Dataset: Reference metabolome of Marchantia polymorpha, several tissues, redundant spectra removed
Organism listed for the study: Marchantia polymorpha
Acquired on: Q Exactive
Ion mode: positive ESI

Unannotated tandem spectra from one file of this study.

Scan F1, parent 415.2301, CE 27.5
415.2299 = 100%, 313.1619 = 17%, 366.0992 = 3%, 327.1801 = 3%

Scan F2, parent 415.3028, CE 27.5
415.3021 = 100%, 119.0858 = 11%, 376.7322 = 6%, 201.9869 = 6%, 223.2661 = 6%, 169.9027 = 5%, 326.8684 = 5%, 103.9920 = 5%

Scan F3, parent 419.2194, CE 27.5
317.6084 = 100%, 335.8377 = 100%, 75.6078 = 73%, 149.6698 = 71%, 160.1774 = 70%, 83.5063 = 63%, 54.2934 = 61%

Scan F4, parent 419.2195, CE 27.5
295.2399 = 100%, 409.9206 = 90%, 278.7953 = 88%, 57.0707 = 75%, 50.0595 = 65%

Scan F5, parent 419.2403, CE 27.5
419.2400 = 100%, 234.0045 = 1%, 372.4092 = 1%, 57.0703 = 1%, 141.9201 = 1%, 111.1433 = 1%, 131.9480 = 1%, 69.1033 = 1%

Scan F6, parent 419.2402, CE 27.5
419.2399 = 100%, 410.0688 = 5%, 215.0633 = 5%, 186.1981 = 5%, 277.1375 = 5%, 56.9655 = 4%, 58.0233 = 4%, 69.0346 = 3%, 53.0744 = 3%

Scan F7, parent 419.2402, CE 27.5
419.2402 = 100%, 318.1773 = 3%, 363.6691 = 3%, 244.1968 = 3%, 380.1841 = 3%, 237.8183 = 3%, 228.2527 = 3%

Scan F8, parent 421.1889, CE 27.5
56.9656 = 100%, 372.1842 = 63%, 359.1874 = 35%, 395.2007 = 33%, 104.9926 = 33%, 370.1689 = 33%, 331.1585 = 31%, 403.1820 = 31%, 354.1733 = 31%, 316.0015 = 28%
385.1665 = 27%

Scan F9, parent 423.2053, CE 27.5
330.1738 = 100%, 56.9656 = 47%, 289.1470 = 40%, 307.1576 = 22%, 363.1836 = 20%, 371.2016 = 8%, 86.0605 = 6%, 97.9919 = 5%, 331.1767 = 5%, 170.0125 = 4%
71.9525 = 3%, 128.9865 = 3%, 146.9968 = 2%, 116.0021 = 2%

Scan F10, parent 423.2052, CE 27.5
330.1736 = 100%, 56.9656 = 53%, 289.1470 = 44%, 307.1580 = 21%, 363.1840 = 19%, 371.2011 = 8%, 97.9919 = 5%, 348.1857 = 5%, 71.9527 = 4%, 331.1779 = 4%
81.0706 = 3%, 67.0551 = 3%, 146.9972 = 3%, 193.0291 = 3%, 170.0128 = 2%, 139.0182 = 2%, 93.0704 = 2%, 86.0608 = 2%, 110.9758 = 2%, 128.9863 = 2%

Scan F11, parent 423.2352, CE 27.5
423.2353 = 100%, 243.3703 = 9%, 68.6177 = 9%, 230.3038 = 9%, 54.9150 = 8%, 176.5404 = 8%, 245.6479 = 8%, 81.4741 = 8%, 149.7934 = 8%, 89.5990 = 8%
145.4182 = 8%, 86.9974 = 8%, 132.8161 = 8%

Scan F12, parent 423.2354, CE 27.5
423.2350 = 100%, 315.1039 = 8%, 336.7699 = 8%, 254.3172 = 7%, 360.0063 = 7%, 402.0306 = 7%, 55.9760 = 5%

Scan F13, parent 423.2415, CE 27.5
423.2393 = 100%, 56.9655 = 93%, 363.2207 = 43%, 317.3114 = 27%, 120.1298 = 25%, 235.0958 = 22%

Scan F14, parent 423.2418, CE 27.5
292.6716 = 100%, 152.0640 = 92%, 286.0155 = 89%, 168.5019 = 84%, 115.5012 = 81%, 84.5415 = 80%, 156.2478 = 80%, 92.6034 = 77%, 100.6855 = 77%, 139.5524 = 74%
55.9913 = 74%, 57.5201 = 66%, 73.7791 = 61%

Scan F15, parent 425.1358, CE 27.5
425.1351 = 100%, 195.7915 = 44%, 159.1178 = 43%, 352.7254 = 42%, 250.2054 = 41%

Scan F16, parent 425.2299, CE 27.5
425.2290 = 100%, 121.0648 = 10%, 213.0911 = 10%, 211.0741 = 8%, 91.0549 = 6%, 86.0604 = 6%, 239.1068 = 5%, 107.0495 = 5%, 406.1834 = 4%, 175.0856 = 4%
198.0661 = 4%, 80.0989 = 4%, 50.0123 = 3%, 95.0865 = 3%, 60.0812 = 3%

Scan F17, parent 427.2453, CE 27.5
427.2440 = 100%, 203.1275 = 37%, 81.0705 = 24%, 57.0707 = 24%, 69.0705 = 19%, 95.0859 = 19%, 353.8525 = 15%, 373.4536 = 14%, 71.0863 = 13%, 55.0553 = 12%

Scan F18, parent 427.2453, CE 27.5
203.1287 = 100%, 81.0706 = 89%, 69.0706 = 75%, 427.2457 = 68%, 57.0705 = 62%, 71.0862 = 58%, 301.1398 = 52%, 236.8971 = 51%, 95.0857 = 48%, 93.0700 = 40%
88.0942 = 35%, 88.0764 = 31%, 57.0344 = 31%

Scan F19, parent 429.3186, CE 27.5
429.3188 = 100%, 132.2340 = 5%, 129.0606 = 4%, 197.5775 = 4%, 64.8075 = 4%, 70.0527 = 4%, 50.3314 = 4%, 63.6534 = 4%, 63.6000 = 3%

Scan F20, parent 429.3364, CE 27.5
71.0863 = 100%, 107.0859 = 95%, 145.1015 = 86%, 81.0706 = 77%, 261.1495 = 77%, 411.3284 = 72%, 57.0707 = 71%, 95.0860 = 70%, 93.0703 = 67%, 69.0706 = 63%
55.0551 = 59%, 201.1270 = 59%, 121.0650 = 56%, 159.0816 = 50%, 109.1018 = 47%, 157.1017 = 43%, 105.0702 = 43%, 131.0863 = 42%, 83.0860 = 41%, 85.1015 = 39%
285.1857 = 37%, 397.6826 = 34%, 91.0547 = 31%

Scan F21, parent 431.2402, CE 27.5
431.2405 = 100%, 133.0650 = 5%, 169.5265 = 3%, 91.7101 = 3%, 109.9722 = 3%, 73.8416 = 3%, 88.2878 = 3%, 109.5601 = 3%, 115.8325 = 3%

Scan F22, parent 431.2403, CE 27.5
431.2401 = 100%, 253.9920 = 3%, 322.0569 = 3%, 56.9655 = 2%

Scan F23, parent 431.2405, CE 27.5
431.2398 = 100%, 230.4843 = 4%, 76.8334 = 4%, 144.9173 = 4%, 83.1497 = 4%, 79.0548 = 3%, 88.6857 = 3%, 53.5101 = 3%, 55.4686 = 3%, 57.6436 = 3%

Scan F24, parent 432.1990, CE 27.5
432.1980 = 100%, 414.1897 = 32%, 290.1384 = 15%, 130.1228 = 13%, 341.3568 = 10%, 70.0657 = 10%, 427.1150 = 10%, 322.7036 = 9%, 164.0712 = 9%, 60.0840 = 8%

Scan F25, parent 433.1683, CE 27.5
433.1679 = 100%, 86.0969 = 16%, 136.0620 = 16%, 371.1672 = 13%, 70.0658 = 9%, 337.3432 = 8%, 337.1082 = 8%, 247.9091 = 7%, 72.0814 = 6%, 101.9079 = 6%

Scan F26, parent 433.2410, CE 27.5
433.2407 = 100%, 70.0658 = 5%, 150.0722 = 2%, 176.2040 = 2%, 244.7642 = 2%, 273.0525 = 2%, 374.8595 = 2%, 405.4529 = 2%, 72.0813 = 1%, 69.9578 = 1%
69.0700 = 1%

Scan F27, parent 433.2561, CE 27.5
433.2552 = 100%, 212.0927 = 3%, 264.7135 = 3%, 105.0700 = 2%, 275.8333 = 2%, 52.0416 = 2%

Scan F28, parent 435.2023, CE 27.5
435.2019 = 100%, 105.0710 = 29%, 95.0859 = 28%, 109.0653 = 25%, 93.0701 = 23%, 81.0703 = 21%, 186.8763 = 20%, 211.1945 = 19%, 177.0555 = 19%, 102.0421 = 19%
133.9740 = 19%, 264.7337 = 18%, 121.1013 = 18%, 55.0547 = 17%, 135.0808 = 16%, 133.1011 = 16%, 141.9295 = 15%, 60.0194 = 13%

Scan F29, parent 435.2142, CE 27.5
435.2152 = 100%, 400.3519 = 56%, 123.9626 = 52%, 166.9404 = 50%

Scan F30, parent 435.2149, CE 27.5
435.2151 = 100%, 93.0692 = 54%, 56.9655 = 53%, 105.0706 = 52%, 93.0620 = 42%, 83.0168 = 42%, 75.9232 = 39%, 70.0595 = 34%

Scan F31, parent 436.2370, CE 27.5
56.9656 = 100%, 436.2364 = 54%, 392.2484 = 42%, 374.2357 = 27%, 191.0705 = 24%, 402.9309 = 18%, 364.1809 = 17%, 338.1979 = 17%, 123.0822 = 15%, 167.8128 = 15%
50.0153 = 14%

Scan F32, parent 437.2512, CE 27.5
437.2502 = 100%, 419.2366 = 14%, 313.2933 = 10%, 189.2324 = 10%, 256.9542 = 10%, 128.0551 = 8%, 78.9954 = 8%, 65.0947 = 7%

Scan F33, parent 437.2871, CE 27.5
437.2867 = 100%, 109.9887 = 16%, 257.1419 = 15%, 120.1387 = 14%, 81.0705 = 14%, 56.0519 = 11%

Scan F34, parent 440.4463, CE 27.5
72.0451 = 100%, 440.4442 = 74%, 422.4348 = 40%, 222.0465 = 16%, 89.0600 = 15%

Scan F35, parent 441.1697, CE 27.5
441.1686 = 100%, 225.0911 = 65%, 99.1250 = 39%, 410.1470 = 34%, 119.0851 = 33%, 81.0705 = 33%, 256.8846 = 32%, 91.0550 = 30%, 93.0698 = 29%

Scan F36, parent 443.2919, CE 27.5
243.7892 = 100%, 89.8706 = 93%, 190.8267 = 90%, 52.8929 = 74%

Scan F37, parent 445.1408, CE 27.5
445.1431 = 100%, 146.1181 = 52%, 262.0958 = 34%, 180.9000 = 30%, 182.9606 = 29%, 80.8819 = 25%

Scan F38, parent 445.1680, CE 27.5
445.1677 = 100%, 86.0969 = 18%, 383.1683 = 16%, 385.1493 = 9%, 301.1244 = 8%, 70.0660 = 8%, 72.0815 = 5%, 203.1281 = 5%, 387.9639 = 4%, 69.0708 = 4%
359.2540 = 4%, 115.0853 = 4%, 99.8766 = 3%

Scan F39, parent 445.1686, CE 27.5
56.9656 = 100%, 445.1685 = 43%, 408.1635 = 17%, 253.0904 = 16%, 98.9759 = 12%, 181.0282 = 9%, 97.9921 = 9%, 187.0273 = 8%, 116.9861 = 8%, 91.0547 = 8%
427.1552 = 8%, 139.0179 = 7%, 158.0122 = 7%, 140.0020 = 6%, 203.1274 = 6%, 294.1158 = 5%, 69.0706 = 5%, 169.0162 = 5%, 215.0490 = 5%, 385.1468 = 5%
213.8460 = 4%, 117.0706 = 4%, 71.9527 = 4%, 277.2160 = 3%

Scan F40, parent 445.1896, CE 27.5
445.1895 = 100%, 181.0290 = 28%, 56.9654 = 28%, 116.9860 = 26%, 140.0016 = 23%, 98.9758 = 22%, 128.9859 = 14%, 57.0706 = 14%, 158.0119 = 12%, 386.1764 = 12%
170.0125 = 11%, 316.2484 = 10%, 193.0290 = 10%, 350.0263 = 10%, 134.9971 = 10%, 57.9613 = 9%, 101.9373 = 9%, 67.0554 = 9%

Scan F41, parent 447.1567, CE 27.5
447.1562 = 100%, 234.0647 = 88%, 275.0910 = 41%, 129.0311 = 37%, 236.0805 = 11%, 170.0577 = 5%, 271.0592 = 4%, 252.0770 = 3%, 395.3420 = 2%, 233.0567 = 2%
194.0807 = 2%, 322.0006 = 2%, 262.0817 = 2%, 291.8938 = 2%

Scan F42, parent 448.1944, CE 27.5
448.1938 = 100%, 70.0657 = 12%, 319.1510 = 10%, 301.1401 = 10%, 86.0968 = 8%, 385.0890 = 7%, 89.9926 = 6%, 61.0790 = 5%

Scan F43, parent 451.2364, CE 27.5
358.2050 = 100%, 317.1782 = 59%, 56.9656 = 49%, 335.1889 = 20%, 391.2152 = 16%, 399.2311 = 5%, 152.0018 = 4%, 91.0546 = 4%, 73.8909 = 4%, 151.0756 = 4%
184.8839 = 4%, 73.0268 = 3%, 110.9758 = 3%, 173.1952 = 3%, 164.2157 = 3%

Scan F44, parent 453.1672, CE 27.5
453.1663 = 100%, 277.5722 = 9%, 100.1128 = 8%, 144.5131 = 7%, 91.5795 = 7%, 150.6557 = 6%

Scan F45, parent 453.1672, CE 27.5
100.1126 = 100%, 255.1165 = 82%, 384.9980 = 74%, 128.8945 = 71%, 453.1692 = 70%, 270.0186 = 69%, 81.0704 = 65%, 80.0893 = 57%, 120.9889 = 53%

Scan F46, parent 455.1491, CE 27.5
241.0862 = 100%, 213.0919 = 97%, 123.0442 = 88%, 215.0702 = 81%, 197.0600 = 74%, 169.0650 = 65%, 427.1531 = 64%, 211.0754 = 61%, 107.0496 = 59%, 91.0546 = 56%
455.1425 = 53%, 109.0286 = 49%, 361.0468 = 42%, 195.0807 = 39%, 153.1740 = 31%, 150.0158 = 30%, 113.1013 = 30%, 139.9598 = 30%

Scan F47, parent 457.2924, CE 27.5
457.2918 = 100%, 449.7102 = 3%, 395.0948 = 3%, 91.0465 = 2%, 57.0705 = 2%, 85.9509 = 2%

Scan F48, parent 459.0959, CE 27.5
338.0698 = 100%, 320.0591 = 61%, 361.0847 = 57%, 209.0119 = 50%, 315.0539 = 50%, 232.0283 = 46%, 379.0977 = 45%, 356.0804 = 40%, 56.9655 = 34%, 297.0435 = 32%
459.0968 = 32%, 312.0904 = 30%, 333.0653 = 30%, 371.0819 = 28%, 255.0440 = 23%, 294.0768 = 22%, 289.0771 = 20%, 288.0961 = 20%, 253.1652 = 20%, 105.8570 = 19%
335.1039 = 19%, 58.9738 = 14%

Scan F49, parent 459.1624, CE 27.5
459.1620 = 100%, 70.0658 = 2%, 442.9886 = 2%, 180.1200 = 2%, 132.0512 = 2%, 73.8773 = 1%, 60.0776 = 1%

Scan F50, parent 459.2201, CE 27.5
459.2195 = 100%, 364.5799 = 17%, 129.0056 = 15%, 217.5769 = 14%, 89.6396 = 14%, 129.2151 = 13%, 89.3694 = 12%, 92.8930 = 12%, 52.3531 = 12%, 50.0918 = 9%

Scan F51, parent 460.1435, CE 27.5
441.1487 = 100%, 56.9655 = 60%, 305.0952 = 48%, 124.0400 = 42%, 300.0915 = 41%, 423.1331 = 35%
